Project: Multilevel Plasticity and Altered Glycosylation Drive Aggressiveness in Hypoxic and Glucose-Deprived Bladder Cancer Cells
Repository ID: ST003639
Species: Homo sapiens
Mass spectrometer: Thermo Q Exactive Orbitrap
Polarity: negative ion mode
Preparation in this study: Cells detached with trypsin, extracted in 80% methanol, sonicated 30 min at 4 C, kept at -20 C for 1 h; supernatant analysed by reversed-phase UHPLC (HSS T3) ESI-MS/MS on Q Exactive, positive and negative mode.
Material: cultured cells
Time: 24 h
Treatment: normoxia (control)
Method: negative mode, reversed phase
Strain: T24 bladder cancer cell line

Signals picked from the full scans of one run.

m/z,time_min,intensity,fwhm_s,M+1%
267.849,0.41,1.3e5,40,-
328.837,0.41,7.9e4,38,-
140.985,0.43,3.5e5,41,-
240.879,0.43,1.7e5,36,-
101.951,0.43,1.4e5,39,-
498.786,0.43,1.3e5,36,-
372.902,0.43,9.1e4,36,-
152.035,0.43,6.0e4,40,-
327.878,0.43,6.0e4,18,-
338.833,0.43,5.6e4,11,-
203.937,0.46,1.2e5,39,-
358.974,0.46,6.6e4,41,-
242.917,0.46,5.9e4,37,-
295.894,0.46,5.7e4,13,-
283.852,0.46,5.6e4,9,-
226.970,0.46,5.5e4,34,-
192.894,0.46,5.1e4,9,-
175.959,0.48,3.5e5,39,-
184.934,0.48,2.6e5,36,-
340.837,0.48,1.9e5,36,-
179.903,0.48,1.6e5,39,-
181.917,0.48,1.5e5,38,-
327.849,0.48,1.1e5,36,-
302.871,0.48,9.5e4,35,-
329.845,0.48,8.7e4,36,-
174.964,0.48,6.7e4,21,-
100.952,0.48,6.2e4,34,-
304.916,0.50,6.5e5,36,-
180.919,0.50,6.2e5,40,-
195.906,0.50,5.5e5,40,-
297.828,0.50,4.1e5,38,-
180.982,0.50,3.8e5,36,-
211.908,0.50,2.8e5,42,-
156.939,0.50,2.3e5,36,-
229.959,0.50,1.7e5,36,-
441.791,0.50,1.5e5,36,-
178.971,0.50,1.4e5,18,-
299.825,0.50,1.4e5,38,-
213.875,0.50,1.2e5,40,-
325.835,0.50,1.1e5,36,-
208.931,0.50,1.0e5,40,-
135.912,0.50,9.9e4,36,-
310.872,0.50,6.3e4,12,-
161.884,0.50,5.8e4,16,-
256.839,0.50,5.6e4,15,-
168.931,0.50,5.4e4,17,-
322.892,0.50,5.0e4,15,-
252.904,0.50,4.9e4,26,-
134.987,0.52,4.5e5,36,-
188.933,0.52,4.3e5,39,-
143.865,0.52,3.0e5,38,-
265.852,0.52,1.6e5,40,-
229.965,0.52,6.7e4,32,-
257.902,0.54,2.0e5,37,-
343.823,0.54,1.6e5,36,-
359.872,0.54,1.3e5,39,-
191.929,0.54,1.2e5,36,-
179.003,0.54,1.1e5,21,-
267.922,0.54,9.7e4,35,-
248.901,0.54,8.1e4,35,-
316.872,0.54,7.3e4,11,-
212.916,0.54,6.8e4,34,-
243.909,0.54,6.5e4,8,-
379.822,0.54,5.8e4,11,-
178.924,0.54,5.2e4,8,-
206.922,0.57,2.7e5,39,-
308.875,0.57,1.6e5,39,-
369.862,0.57,1.4e5,38,-
287.799,0.57,1.3e5,36,-
164.947,0.57,6.7e4,33,-
322.853,0.57,5.4e4,8,-
152.894,0.59,1.3e5,39,-
259.934,0.59,1.0e5,36,-
190.858,0.59,8.0e4,13,-
342.816,0.59,7.3e4,24,-
324.880,0.59,6.2e4,35,-
255.234,0.61,8.9e4,44,-
321.900,0.63,5.5e5,5,-
293.905,0.63,5.0e5,5,-
303.913,0.63,3.0e5,7,-
266.886,0.63,3.0e5,7,-
294.881,0.63,2.8e5,7,-
335.892,0.63,2.3e5,40,-
310.895,0.63,2.0e5,5,-
434.868,0.63,2.0e5,8,-
277.878,0.63,1.2e5,15,-
337.893,0.63,1.0e5,24,-
322.864,0.63,6.0e4,9,-
134.875,0.66,6.8e5,5,-
199.899,0.66,6.5e5,42,-
229.875,0.66,6.5e5,42,-
214.892,0.66,6.3e5,40,-
201.848,0.66,6.2e5,4,-
150.946,0.66,5.7e5,5,-
225.898,0.66,5.5e5,42,-
205.936,0.66,5.2e5,43,-
208.961,0.66,4.3e5,5,-
154.932,0.66,4.2e5,7,-
292.898,0.66,4.0e5,5,-
210.950,0.66,3.7e5,42,-
354.893,0.66,3.6e5,5,-
305.927,0.66,3.4e5,5,-
241.912,0.66,3.0e5,40,-
265.878,0.66,3.0e5,5,-
210.941,0.66,2.8e5,5,-
242.888,0.66,2.6e5,38,-
216.889,0.66,2.6e5,40,-
236.969,0.66,2.5e5,4,-
256.894,0.66,2.5e5,40,-
156.929,0.66,2.4e5,7,-
110.942,0.66,2.3e5,7,-
289.887,0.66,2.0e5,40,-
132.981,0.66,1.9e5,7,-
188.894,0.66,1.9e5,8,-
227.895,0.66,1.8e5,40,-
210.992,0.66,1.7e5,5,-
421.838,0.66,1.7e5,7,-
320.903,0.66,1.7e5,5,-
405.865,0.66,1.5e5,7,-
146.900,0.66,1.4e5,5,-
264.964,0.66,1.4e5,8,-
209.936,0.66,1.4e5,43,-
323.859,0.66,1.1e5,39,-
392.835,0.66,8.6e4,17,-
269.907,0.66,6.4e4,16,-
198.923,0.68,3.7e5,8,-
200.920,0.68,2.0e5,5,-
144.903,0.68,1.7e5,5,-
202.918,0.68,1.3e5,5,-
171.020,0.68,5.9e4,12,-
247.924,0.70,2.3e5,5,-
336.895,0.70,1.3e5,11,-
365.889,0.72,6.7e5,5,-
122.987,0.72,2.2e5,5,-
186.929,0.74,6.9e5,5,-
164.947,0.74,4.7e5,6,-
113.980,0.74,3.7e5,5,-
445.055,0.74,1.9e5,9,-
222.050,0.76,5.7e5,5,-
136.862,0.81,4.2e5,15,-
114.019,0.81,3.3e5,6,-
302.794,0.83,6.8e5,5,-
350.818,0.83,6.7e5,11,-
332.847,0.83,6.6e5,13,-
304.791,0.83,6.2e5,6,-
214.049,0.83,5.8e5,7,-
303.962,0.83,5.7e5,4,-
126.002,0.83,5.5e5,6,-
334.844,0.83,4.6e5,4,-
408.777,0.83,4.5e5,8,-
385.965,0.83,4.4e5,6,-
165.040,0.83,4.4e5,5,-
406.779,0.83,4.0e5,6,-
337.995,0.83,3.9e5,6,-
377.087,0.83,3.8e5,6,-
138.914,0.83,3.7e5,12,-
364.795,0.83,3.6e5,5,-
244.835,0.83,3.4e5,6,-
422.754,0.83,3.0e5,7,-
300.050,0.83,2.7e5,12,-
401.939,0.83,2.7e5,10,-
251.990,0.83,2.7e5,10,-
366.792,0.83,2.4e5,11,-
250.861,0.83,1.9e5,17,-
720.063,0.84,6.6e5,5,-
276.885,0.84,5.8e5,13,-
199.795,0.84,4.9e5,11,-
203.067,0.84,4.4e5,6,-
259.941,0.84,3.6e5,5,-
199.879,0.84,3.3e5,12,-
613.141,0.84,2.9e5,6,-
185.022,0.84,2.6e5,7,-
221.985,0.84,2.3e5,8,-
378.014,0.84,2.1e5,11,-
348.945,0.84,1.9e5,12,-
241.060,0.84,1.9e5,20,-
234.901,0.84,1.5e5,10,-
197.881,0.86,6.5e5,11,-
481.991,0.86,6.0e5,5,-
563.993,0.86,5.3e5,6,-
477.948,0.86,5.1e5,3,-
523.975,0.86,5.0e5,5,-
421.987,0.86,4.9e5,3,-
236.024,0.86,4.8e5,3,-
461.975,0.86,4.5e5,6,-
192.034,0.86,3.9e5,5,-
539.949,0.86,3.5e5,5,-
463.971,0.86,3.2e5,5,-
458.963,0.86,2.2e5,5,-
195.826,0.86,2.1e5,7,-
500.947,0.86,1.9e5,5,-
343.996,0.86,1.7e5,10,-
524.015,0.88,6.8e5,4,-
190.973,0.88,5.8e5,5,-
445.019,0.88,5.6e5,4,-
482.010,0.88,5.5e5,5,-
252.974,0.88,5.1e5,6,-
298.071,0.88,4.4e5,7,-
199.797,0.88,4.0e5,11,-
418.041,0.88,3.9e5,4,-
